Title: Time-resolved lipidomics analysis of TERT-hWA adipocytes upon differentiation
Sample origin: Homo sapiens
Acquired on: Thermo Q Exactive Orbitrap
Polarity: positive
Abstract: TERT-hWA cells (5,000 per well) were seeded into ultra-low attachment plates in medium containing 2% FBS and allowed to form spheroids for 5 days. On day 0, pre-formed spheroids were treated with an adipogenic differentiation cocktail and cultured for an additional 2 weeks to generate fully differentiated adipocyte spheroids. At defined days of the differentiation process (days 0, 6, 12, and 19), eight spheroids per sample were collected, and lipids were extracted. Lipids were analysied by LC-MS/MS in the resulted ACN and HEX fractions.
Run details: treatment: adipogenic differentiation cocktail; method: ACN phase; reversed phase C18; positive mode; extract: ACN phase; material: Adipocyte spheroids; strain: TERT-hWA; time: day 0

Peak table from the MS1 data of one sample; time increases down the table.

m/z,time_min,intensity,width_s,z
271.227,14.39,5.1e4,98,-
479.394,14.39,3.6e4,24,-
672.526,14.39,3.5e4,27,-
702.413,14.43,4.4e4,19,-
698.792,14.43,3.6e4,11,-
341.194,14.43,3.5e4,27,-
816.649,14.48,5.8e4,29,-
748.622,14.48,5.6e4,53,-
476.905,14.52,4.5e4,40,-
495.834,14.52,4.1e4,16,-
384.348,14.52,4.0e4,40,-
261.131,14.57,4.5e4,72,-
470.246,14.57,3.7e4,32,-
809.651,14.61,4.3e4,27,-
448.351,14.61,4.0e4,21,-
420.969,14.61,3.9e4,32,-
336.238,14.66,4.1e4,29,-
332.006,14.70,4.9e4,27,-
277.178,14.70,3.7e4,19,-
536.879,14.79,4.3e4,37,-
344.186,14.79,3.8e4,24,-
351.178,14.79,3.7e4,21,-
827.702,14.83,5.5e4,48,-
312.253,14.83,4.3e4,67,-
513.372,14.83,4.2e4,51,-
316.175,14.88,4.5e4,176,-
346.032,14.88,4.4e4,109,-
342.301,14.88,3.8e4,24,-
278.132,14.92,4.0e4,56,-
604.791,14.92,4.0e4,27,-
800.306,14.97,1.0e5,11,-
801.307,15.01,8.6e4,11,1
462.147,15.01,8.0e4,171,-
803.544,15.01,4.4e4,64,-
585.478,15.01,4.0e4,16,-
495.834,15.01,3.6e4,16,-
694.719,15.06,7.8e4,21,-
645.544,15.06,6.8e4,29,-
631.555,15.06,5.5e4,19,-
640.589,15.06,4.8e4,29,-
322.295,15.06,3.8e4,75,-
273.139,15.10,4.7e4,173,-
750.560,15.14,4.2e4,24,-
619.528,15.19,7.9e4,11,-
488.956,15.19,4.1e4,40,-
409.272,15.23,6.0e4,296,-
305.252,15.23,4.3e4,35,-
470.813,15.23,3.9e4,48,-
670.612,15.28,7.8e4,11,-
802.689,15.28,5.3e4,40,-
328.321,15.32,4.6e4,171,-
572.436,15.32,3.6e4,19,-
283.190,15.37,4.6e4,229,-
801.686,15.41,1.2e5,51,-
562.521,15.41,4.5e4,40,-
321.206,15.41,4.2e4,32,-
352.103,15.45,6.7e4,748,-
293.136,15.45,4.3e4,43,-
359.254,15.45,3.7e4,13,-
406.329,15.45,3.6e4,24,-
274.171,15.55,4.7e4,11,-
954.756,15.55,4.2e4,38,-
295.943,15.55,4.1e4,22,-
604.791,15.55,4.0e4,61,-
302.233,15.59,3.8e4,22,-
536.803,15.63,4.3e4,72,-
373.140,15.63,3.7e4,19,-
255.121,15.68,4.7e4,123,-
562.818,15.68,4.4e4,40,-
310.201,15.68,4.1e4,27,-
319.284,15.68,3.9e4,32,-
337.163,15.68,3.6e4,38,-
415.186,15.68,3.5e4,16,-
644.596,15.73,8.1e4,13,-
622.614,15.73,7.0e4,11,-
635.880,15.77,4.6e4,163,-
536.879,15.77,4.0e4,51,-
400.828,15.81,4.6e4,267,-
390.249,15.81,3.6e4,32,-
427.246,15.86,4.7e4,259,-
381.341,15.86,4.1e4,64,-
300.114,15.86,4.0e4,40,-
538.800,15.86,3.9e4,16,-
336.238,15.86,3.3e4,29,-
252.181,15.90,3.7e4,19,-
974.815,15.95,6.5e4,495,-
640.835,15.95,4.4e4,69,-
344.035,15.95,4.3e4,155,-
378.358,15.95,4.3e4,38,-
267.232,15.95,3.6e4,32,-
476.905,15.99,4.5e4,93,-
379.253,16.04,4.1e4,27,-
625.850,16.04,3.6e4,29,-
431.238,16.08,4.7e4,123,-
283.973,16.08,3.5e4,24,-
327.382,16.12,4.5e4,115,-
305.252,16.17,4.2e4,45,-
268.155,16.21,6.5e4,685,-
837.683,16.21,5.7e4,45,-
672.527,16.21,4.6e4,27,-
312.253,16.26,4.9e4,48,-
320.243,16.26,4.2e4,64,-
321.205,16.30,4.6e4,32,-
495.835,16.30,3.6e4,29,-
688.201,16.35,4.2e4,21,-
421.889,16.35,4.1e4,67,-
505.364,16.35,4.0e4,29,-
513.372,16.35,4.0e4,29,-
359.241,16.43,1.4e5,901,-
613.184,16.48,4.4e4,107,-
606.788,16.48,4.3e4,32,-
267.269,16.48,4.1e4,24,-
688.521,16.48,3.8e4,32,-
647.559,16.57,8.3e4,16,-
829.717,16.57,4.3e4,37,-
954.758,16.57,4.1e4,32,-
319.285,16.57,3.9e4,19,-
283.176,16.57,3.6e4,24,-
448.351,16.61,4.3e4,53,-
353.157,16.61,3.6e4,13,-
845.800,16.66,4.5e4,83,-
505.365,16.66,3.6e4,16,-
538.801,16.70,4.4e4,64,-
341.194,16.70,4.3e4,72,-
336.238,16.70,4.1e4,29,-
377.269,16.70,3.6e4,19,-
513.372,16.75,4.6e4,22,-
276.119,16.79,4.4e4,56,-
286.274,16.84,4.7e4,64,-
1032.774,16.84,4.2e4,139,-
298.246,16.84,3.9e4,13,-
625.850,16.84,3.7e4,27,-
672.627,16.93,1.3e5,16,-
920.313,16.93,1.1e5,13,1
650.646,16.93,8.6e4,16,-
322.296,16.97,4.0e4,67,-
279.121,16.97,4.0e4,43,-
737.574,17.02,6.9e4,11,-
274.171,17.02,5.3e4,200,-
300.114,17.02,5.1e4,96,-
283.176,17.02,4.7e4,69,-
393.288,17.02,4.5e4,21,-
384.348,17.02,4.0e4,62,-
286.165,17.02,3.9e4,29,-
476.905,17.06,5.1e4,75,-
468.891,17.10,4.9e4,440,-
803.544,17.15,5.3e4,157,-
479.394,17.15,4.4e4,53,-
1042.801,17.15,3.8e4,30,-
409.272,17.19,5.7e4,293,-
381.341,17.24,4.0e4,45,-
489.877,17.24,4.0e4,30,-
344.186,17.24,3.5e4,24,-
267.269,17.28,3.4e4,22,-
261.131,17.37,7.5e4,696,-
555.177,17.37,4.8e4,125,-
855.829,17.37,3.6e4,19,-
631.810,17.42,4.1e4,16,-
319.285,17.42,3.8e4,48,-
279.121,17.46,4.3e4,48,-
301.163,17.46,3.3e4,19,-
462.147,17.51,7.3e4,173,-
327.382,17.51,4.4e4,91,-
385.293,17.51,4.2e4,38,-
310.201,17.55,5.9e4,274,-
563.822,17.55,4.3e4,67,-
304.212,17.60,5.3e4,288,-
830.808,17.60,5.1e4,139,-
536.803,17.60,5.0e4,94,-
601.472,17.60,4.1e4,45,-
604.791,17.64,4.8e4,72,-
276.119,17.64,3.9e4,35,-
393.288,17.73,6.0e4,27,-
353.157,17.77,5.1e4,75,-
285.243,17.77,4.5e4,136,-
896.798,17.86,1.0e5,835,-
267.232,17.86,3.9e4,29,-
257.211,17.86,3.5e4,19,-
421.889,17.91,4.7e4,82,-
672.526,17.91,4.4e4,37,-
536.879,17.91,3.7e4,24,-
954.756,17.95,4.5e4,53,-
339.178,17.95,3.6e4,32,-
330.264,17.99,4.3e4,146,-
688.201,17.99,3.9e4,29,-
305.252,18.04,5.6e4,96,-
350.218,18.04,4.5e4,27,-
385.293,18.04,4.4e4,21,-
344.035,18.08,4.8e4,133,-
613.184,18.08,3.8e4,24,-
625.849,18.08,3.8e4,27,-
426.219,18.08,3.7e4,29,-
830.808,18.13,5.4e4,101,-
400.903,18.13,5.2e4,502,-
538.800,18.13,4.6e4,45,-
357.204,18.13,4.4e4,27,-
265.105,18.13,4.2e4,21,-
906.827,18.17,9.4e4,729,-
358.854,18.17,4.8e4,66,-
338.232,18.17,4.3e4,58,-
